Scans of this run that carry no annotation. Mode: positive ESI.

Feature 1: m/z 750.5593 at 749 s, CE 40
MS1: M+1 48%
88.1125 100

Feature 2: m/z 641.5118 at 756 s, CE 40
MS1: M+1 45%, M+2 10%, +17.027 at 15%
59.0611 10
84.0117 9
88.1123 11
184.0459 11
400.0915 13
516.3362 12
641.5078 100

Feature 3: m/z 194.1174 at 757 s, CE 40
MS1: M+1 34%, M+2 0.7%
58.0660 22
107.0491 13
133.0644 4
135.0439 79
148.1119 4
149.0585 4
176.1067 6
194.1170 100

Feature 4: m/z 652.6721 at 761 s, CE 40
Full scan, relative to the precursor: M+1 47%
88.1126 100

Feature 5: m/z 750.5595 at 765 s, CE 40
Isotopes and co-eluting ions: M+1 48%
88.1126 100

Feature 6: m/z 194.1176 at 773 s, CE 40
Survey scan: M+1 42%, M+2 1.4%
58.0659 23
105.0703 4
107.0493 15
133.0642 3
135.0438 85
148.1116 6
149.0591 4
152.0703 6
176.1074 7
194.1170 100

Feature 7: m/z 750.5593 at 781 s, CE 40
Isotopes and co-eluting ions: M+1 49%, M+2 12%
88.1126 100

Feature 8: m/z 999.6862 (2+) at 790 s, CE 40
145.0495 29
159.0652 14
166.1579 9
202.1069 58
216.1226 25
285.1813 13
298.2003 12
311.2936 30
368.3514 43
999.6779 100

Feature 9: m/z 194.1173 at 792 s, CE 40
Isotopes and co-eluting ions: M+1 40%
58.0660 23
107.0492 13
133.0645 3
134.0963 4
135.0439 72
148.1116 8
149.0593 6
152.0699 5
176.1068 7
194.1172 100

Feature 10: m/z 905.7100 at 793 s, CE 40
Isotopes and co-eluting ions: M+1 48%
91.0548 4
102.1280 100
385.2721 30
420.3231 13

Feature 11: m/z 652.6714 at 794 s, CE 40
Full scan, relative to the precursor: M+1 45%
88.1125 100

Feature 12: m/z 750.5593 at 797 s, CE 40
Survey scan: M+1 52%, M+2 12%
88.1125 100
184.0730 7

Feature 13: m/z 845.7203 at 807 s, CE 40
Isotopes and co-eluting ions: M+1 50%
60.0816 4
86.0970 23
124.9998 18
184.0731 100

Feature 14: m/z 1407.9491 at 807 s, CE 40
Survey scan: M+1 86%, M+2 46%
105.0703 6
117.0699 5
247.2063 4
291.2319 9
642.4178 6
651.5344 100

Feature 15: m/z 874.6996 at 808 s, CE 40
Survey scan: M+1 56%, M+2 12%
86.0970 28
124.9998 20
184.0730 100
816.6434 12

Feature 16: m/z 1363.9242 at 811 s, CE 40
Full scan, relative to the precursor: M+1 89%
131.0853 7
598.3947 6
651.5341 100

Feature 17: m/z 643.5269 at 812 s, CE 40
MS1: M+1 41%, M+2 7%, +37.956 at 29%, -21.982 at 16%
59.0613 6
67.0550 4
81.0707 5
88.1126 5
123.1170 4
265.2690 4
340.1406 4
405.1424 3
620.8262 4
643.5259 100

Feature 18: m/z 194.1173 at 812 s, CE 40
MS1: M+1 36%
58.0659 22
105.0700 5
107.0495 9
134.0969 5
135.0440 67
148.1117 12
152.0705 9
152.1066 5
176.1069 10
194.1169 100

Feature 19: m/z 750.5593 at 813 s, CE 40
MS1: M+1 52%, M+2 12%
88.1126 100

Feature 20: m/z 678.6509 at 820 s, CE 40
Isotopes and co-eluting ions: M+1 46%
59.0612 100

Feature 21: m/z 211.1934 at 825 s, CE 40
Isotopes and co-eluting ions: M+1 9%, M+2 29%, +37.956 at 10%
88.1126 100
109.1012 4
151.1116 8

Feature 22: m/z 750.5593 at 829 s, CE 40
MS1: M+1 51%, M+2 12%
88.1126 100

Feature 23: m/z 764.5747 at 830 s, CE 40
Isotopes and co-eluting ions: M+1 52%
60.0816 8
102.1280 100

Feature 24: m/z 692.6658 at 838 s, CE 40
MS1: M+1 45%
59.0612 100

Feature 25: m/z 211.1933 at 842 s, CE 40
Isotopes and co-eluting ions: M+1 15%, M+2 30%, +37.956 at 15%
69.0707 4
88.1126 100
151.1114 6

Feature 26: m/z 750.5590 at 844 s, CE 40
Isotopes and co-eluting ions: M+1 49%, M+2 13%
88.1126 100

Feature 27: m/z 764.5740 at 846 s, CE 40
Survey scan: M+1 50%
60.0816 8
88.1126 5
102.1280 100

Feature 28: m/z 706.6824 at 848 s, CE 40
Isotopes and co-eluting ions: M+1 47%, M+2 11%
59.0612 100

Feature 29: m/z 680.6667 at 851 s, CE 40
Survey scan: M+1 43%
59.0612 100
88.1126 19

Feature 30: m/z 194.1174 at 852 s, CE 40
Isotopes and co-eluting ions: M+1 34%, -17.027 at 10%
58.0659 15
107.0491 6
133.0646 11
134.0961 7
135.0438 66
148.1118 13
149.0594 9
152.0705 11
176.1067 15
194.1171 100

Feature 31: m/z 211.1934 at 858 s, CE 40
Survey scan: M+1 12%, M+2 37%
88.1126 100

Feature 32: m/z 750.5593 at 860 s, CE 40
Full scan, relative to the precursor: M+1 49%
88.1126 100

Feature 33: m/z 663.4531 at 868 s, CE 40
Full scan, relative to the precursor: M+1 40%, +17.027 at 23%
57.0708 43
251.0453 17
262.2516 19
327.0771 100
383.1396 77
439.2018 88
495.2635 62
551.3273 79
607.3893 63
663.4525 18

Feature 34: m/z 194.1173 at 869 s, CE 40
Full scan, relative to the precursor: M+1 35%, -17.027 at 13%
58.0660 21
105.0697 7
107.0496 13
122.0963 8
135.0438 72
148.1118 18
152.0710 17
152.1068 7
176.1069 19
194.1173 100

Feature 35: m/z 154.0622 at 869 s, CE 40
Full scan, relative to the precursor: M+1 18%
83.0499 31
93.9155 28
97.0654 41
111.8554 32
112.0759 55
136.0761 100
144.9634 29

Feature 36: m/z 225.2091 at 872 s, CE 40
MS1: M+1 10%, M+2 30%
60.0816 8
88.1126 20
102.1280 100

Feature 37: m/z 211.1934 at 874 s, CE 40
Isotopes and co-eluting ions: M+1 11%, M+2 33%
88.1125 100

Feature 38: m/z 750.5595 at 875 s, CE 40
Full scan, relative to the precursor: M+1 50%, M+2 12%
88.1125 100

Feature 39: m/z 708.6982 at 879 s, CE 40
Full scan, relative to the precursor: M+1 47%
59.0612 100

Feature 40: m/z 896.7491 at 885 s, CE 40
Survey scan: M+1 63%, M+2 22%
85.1017 34
102.1281 100

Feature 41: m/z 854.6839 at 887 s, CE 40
60.0816 100

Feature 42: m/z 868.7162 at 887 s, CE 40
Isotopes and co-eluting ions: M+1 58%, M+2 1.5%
74.0971 100

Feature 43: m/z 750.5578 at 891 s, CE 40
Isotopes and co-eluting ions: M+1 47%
88.1125 100

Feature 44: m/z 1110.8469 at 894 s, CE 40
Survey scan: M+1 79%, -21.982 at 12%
86.9698 11
88.1126 100
154.8755 11
159.0784 11
343.3786 14
1090.5020 14

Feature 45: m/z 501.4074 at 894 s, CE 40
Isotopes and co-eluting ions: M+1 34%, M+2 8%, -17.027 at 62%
59.0611 6
88.1126 100
102.1281 45

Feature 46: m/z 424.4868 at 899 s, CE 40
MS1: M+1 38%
57.0706 7
88.1126 6
89.0601 5
91.9107 2
133.0860 3
190.8306 2
228.2684 6
239.1477 4
416.3203 2
424.4862 100

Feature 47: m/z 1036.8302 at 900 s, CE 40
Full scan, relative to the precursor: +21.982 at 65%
88.1126 100

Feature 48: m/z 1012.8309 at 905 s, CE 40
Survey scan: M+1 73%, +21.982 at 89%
88.1126 100

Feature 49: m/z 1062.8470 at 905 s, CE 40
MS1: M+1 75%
88.1126 100

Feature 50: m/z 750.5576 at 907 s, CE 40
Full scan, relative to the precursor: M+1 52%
88.1126 100

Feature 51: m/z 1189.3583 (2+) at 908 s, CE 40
202.1068 44
283.2621 51
284.2646 9
285.1796 13
340.3201 63
341.3235 8
595.4331 6
601.5137 6
623.5002 6
1189.3612 100

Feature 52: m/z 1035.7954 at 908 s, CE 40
88.1127 100
89.1159 31
102.1280 46
389.7048 37
562.9738 35
628.5370 99
709.5895 39
910.9658 39

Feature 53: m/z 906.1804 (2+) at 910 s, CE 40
145.0493 27
202.1069 51
283.2623 88
284.2659 14
340.3200 91
341.3235 18
595.4296 11
623.4984 10
906.1724 100
1389.9601 10

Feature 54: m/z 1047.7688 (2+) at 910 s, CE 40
145.0491 38
202.1067 69
283.2623 93
284.2661 16
285.1809 19
340.3203 100
341.3235 21
737.0272 15
1047.7729 80
1674.1517 14

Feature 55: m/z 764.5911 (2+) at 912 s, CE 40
123.1168 30
145.0493 26
202.1070 48
283.2624 95
284.2657 18
340.3200 100
341.3232 23
453.8410 16
764.5897 91
1106.7789 14

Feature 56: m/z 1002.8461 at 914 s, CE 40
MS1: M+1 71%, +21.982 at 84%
85.1017 21
102.1280 100

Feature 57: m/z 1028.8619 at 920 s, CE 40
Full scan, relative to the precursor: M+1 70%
85.1017 23
102.1280 100

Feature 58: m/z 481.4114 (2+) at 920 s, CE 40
81.0704 23
84.0813 15
95.0859 7
102.0916 42
123.1168 26
283.2624 64
340.3201 49
341.3240 6
481.4110 100
540.4240 15

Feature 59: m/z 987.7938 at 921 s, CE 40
69.0515 31
74.0972 45
81.0705 38
88.1125 100
102.0919 30
114.8764 30
459.5606 33
599.5054 36
763.1545 33
917.7581 34

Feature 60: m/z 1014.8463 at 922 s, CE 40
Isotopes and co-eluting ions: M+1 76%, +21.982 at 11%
88.1125 100

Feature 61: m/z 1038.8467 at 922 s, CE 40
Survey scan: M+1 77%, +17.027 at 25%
88.1125 100

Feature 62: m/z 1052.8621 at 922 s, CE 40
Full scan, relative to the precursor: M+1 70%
85.1017 21
102.1280 100

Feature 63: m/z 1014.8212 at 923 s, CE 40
88.1125 100

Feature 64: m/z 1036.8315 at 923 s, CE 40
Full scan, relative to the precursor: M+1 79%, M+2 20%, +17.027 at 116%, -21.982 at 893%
88.1122 98
102.1281 100
229.2323 92
309.2295 79
327.3984 80
334.9786 94
368.4340 86

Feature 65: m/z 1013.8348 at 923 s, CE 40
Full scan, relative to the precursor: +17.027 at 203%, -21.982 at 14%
88.1127 100
203.7651 64
474.0694 82
543.9833 75
610.3424 71
647.8858 67

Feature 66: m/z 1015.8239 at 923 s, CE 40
88.1125 100
89.1158 9

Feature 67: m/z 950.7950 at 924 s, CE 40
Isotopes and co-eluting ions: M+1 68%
71.0862 5
74.0971 9
88.0761 4
88.1125 100

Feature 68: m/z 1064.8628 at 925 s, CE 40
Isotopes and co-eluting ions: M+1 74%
88.1126 100

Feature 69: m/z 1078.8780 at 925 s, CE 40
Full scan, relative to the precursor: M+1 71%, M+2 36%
85.1017 21
102.1280 100

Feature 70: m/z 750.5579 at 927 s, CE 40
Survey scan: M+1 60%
88.1125 100

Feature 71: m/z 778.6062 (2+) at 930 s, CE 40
116.1435 4
123.1168 10
145.0493 9
202.1070 17
283.2624 18
311.2935 16
340.3201 19
368.3514 19
778.6046 100
1134.8119 4

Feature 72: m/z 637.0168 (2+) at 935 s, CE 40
102.0917 33
123.1169 14
145.0493 7
202.1070 13
283.2624 23
311.2935 21
340.3201 24
368.3514 24
637.0168 100
851.6332 7

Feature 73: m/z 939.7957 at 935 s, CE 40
88.1126 100
89.1157 10
262.2527 5

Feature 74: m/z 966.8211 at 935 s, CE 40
88.1126 100

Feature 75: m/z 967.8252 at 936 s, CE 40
88.1126 100
89.1157 9

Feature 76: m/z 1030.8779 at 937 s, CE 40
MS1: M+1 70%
85.1017 18
102.1280 100

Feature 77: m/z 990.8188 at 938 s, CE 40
88.1126 100

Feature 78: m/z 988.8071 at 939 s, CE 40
88.1128 100
142.0771 44
196.0772 43
293.8628 46
517.3960 54
807.7748 64

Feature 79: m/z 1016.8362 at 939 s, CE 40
88.1126 100

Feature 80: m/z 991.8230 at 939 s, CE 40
88.1126 100
89.1158 8

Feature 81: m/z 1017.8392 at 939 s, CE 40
88.1126 100
89.1158 8

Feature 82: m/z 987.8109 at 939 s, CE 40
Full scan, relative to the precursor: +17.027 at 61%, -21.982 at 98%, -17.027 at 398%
79.0548 71
81.0706 72
88.1125 93
91.0547 100
93.0699 63
95.0860 65
105.0699 59
604.3380 55
633.7731 50
687.7875 52

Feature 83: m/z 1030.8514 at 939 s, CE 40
85.1017 22
102.1280 100

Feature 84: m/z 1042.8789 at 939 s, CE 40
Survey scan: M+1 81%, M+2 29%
88.1126 100

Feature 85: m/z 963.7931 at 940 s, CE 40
88.1124 79
95.0198 76
116.8710 68
232.1771 73
379.3064 73
543.1774 78
797.5898 100

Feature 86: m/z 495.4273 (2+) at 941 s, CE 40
81.0704 26
84.0813 16
102.0916 43
123.1168 26
283.2623 32
311.2935 31
340.3200 26
368.3514 26
495.4267 100
568.4557 8

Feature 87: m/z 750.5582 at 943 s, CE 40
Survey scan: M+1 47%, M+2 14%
88.1126 100

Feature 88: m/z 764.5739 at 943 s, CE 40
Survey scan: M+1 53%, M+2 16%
60.0816 9
102.1280 100

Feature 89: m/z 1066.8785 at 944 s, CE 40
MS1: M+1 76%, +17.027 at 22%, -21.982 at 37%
88.1125 100

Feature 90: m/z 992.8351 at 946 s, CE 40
88.1126 100

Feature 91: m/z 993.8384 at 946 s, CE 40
88.1126 100
89.1158 8

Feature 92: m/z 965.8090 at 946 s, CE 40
74.0971 100
81.0703 35
88.1130 86
558.4451 42
839.9368 42

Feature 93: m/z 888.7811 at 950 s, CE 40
64.4879 76
66.0280 85
72.6409 86
95.0854 87
115.4070 94
212.4621 86
212.4825 84
220.7971 100
352.4445 85
449.6248 87

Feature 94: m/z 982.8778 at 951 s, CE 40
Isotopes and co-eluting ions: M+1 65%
85.1017 16
102.1281 100

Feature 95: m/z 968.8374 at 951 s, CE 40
88.1126 100

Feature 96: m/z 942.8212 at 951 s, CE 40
88.1126 100

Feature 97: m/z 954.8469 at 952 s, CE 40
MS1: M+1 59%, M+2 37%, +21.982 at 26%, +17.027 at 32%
74.0971 100

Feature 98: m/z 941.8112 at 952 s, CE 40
73.8972 44
145.0645 43
232.1110 44
264.2673 100
305.3389 41
671.2070 47
771.7658 53
881.9774 44

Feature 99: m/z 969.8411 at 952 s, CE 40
88.1126 100
89.1157 9

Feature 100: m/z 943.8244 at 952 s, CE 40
88.1126 100
89.1158 9

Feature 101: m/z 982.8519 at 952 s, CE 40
85.1017 16
102.1280 100

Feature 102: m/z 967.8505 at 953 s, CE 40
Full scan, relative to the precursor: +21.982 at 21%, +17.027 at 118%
88.1126 100
89.1157 9

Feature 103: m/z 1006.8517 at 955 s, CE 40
74.0971 6
85.1017 18
102.1280 100

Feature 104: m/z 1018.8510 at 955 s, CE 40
88.1126 100

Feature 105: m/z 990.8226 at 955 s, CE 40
88.1125 72
91.0546 43
93.0700 36
95.0858 100
102.1282 37
131.0865 35
134.1522 34
189.0970 33
415.8941 41
580.2856 44

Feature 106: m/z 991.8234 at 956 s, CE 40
88.1125 100
102.1279 61
121.9287 43
123.1170 42
173.8022 46
264.2691 53
560.1995 50
694.5908 52
746.6592 47

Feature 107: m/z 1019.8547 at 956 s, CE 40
88.1126 100
89.1158 8

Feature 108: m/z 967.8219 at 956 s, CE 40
88.1125 100
89.1159 7

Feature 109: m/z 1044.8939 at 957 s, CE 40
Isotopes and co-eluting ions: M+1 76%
88.1126 100

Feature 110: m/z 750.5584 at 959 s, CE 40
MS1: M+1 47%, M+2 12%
88.1125 100

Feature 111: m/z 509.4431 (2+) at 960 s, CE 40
81.0704 21
84.0813 13
95.0859 6
102.0916 37
123.1168 24
311.2936 50
312.2975 5
368.3510 39
509.4419 100
568.4562 12

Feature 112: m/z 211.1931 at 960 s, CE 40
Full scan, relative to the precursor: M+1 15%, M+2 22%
88.1125 100

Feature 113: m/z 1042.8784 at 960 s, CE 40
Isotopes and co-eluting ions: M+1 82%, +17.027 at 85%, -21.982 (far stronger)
106.1316 58
184.0728 100
298.7249 56
318.8505 60
377.9921 66
407.3801 70
423.1532 66
470.0223 71
664.2016 82
957.7725 96

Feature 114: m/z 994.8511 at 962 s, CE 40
88.1126 100

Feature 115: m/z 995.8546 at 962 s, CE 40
88.1125 100
89.1157 8
102.1280 4

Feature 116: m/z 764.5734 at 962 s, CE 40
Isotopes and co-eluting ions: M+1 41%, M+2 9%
60.0816 9
102.1280 100

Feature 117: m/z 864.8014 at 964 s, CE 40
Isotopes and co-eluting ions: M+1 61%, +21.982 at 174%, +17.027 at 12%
60.0816 100

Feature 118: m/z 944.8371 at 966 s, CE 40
88.1125 100

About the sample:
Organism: Mus musculus
MS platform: Thermo Q Exactive Plus Orbitrap
Sample: time: 3 days post-surgery; material: heart; treatment: transverse aortic constriction; genotype: Fgf21 floxed control (wild type); method: positive ion mode, reversed phase C18; sample source: Heart
Dataset: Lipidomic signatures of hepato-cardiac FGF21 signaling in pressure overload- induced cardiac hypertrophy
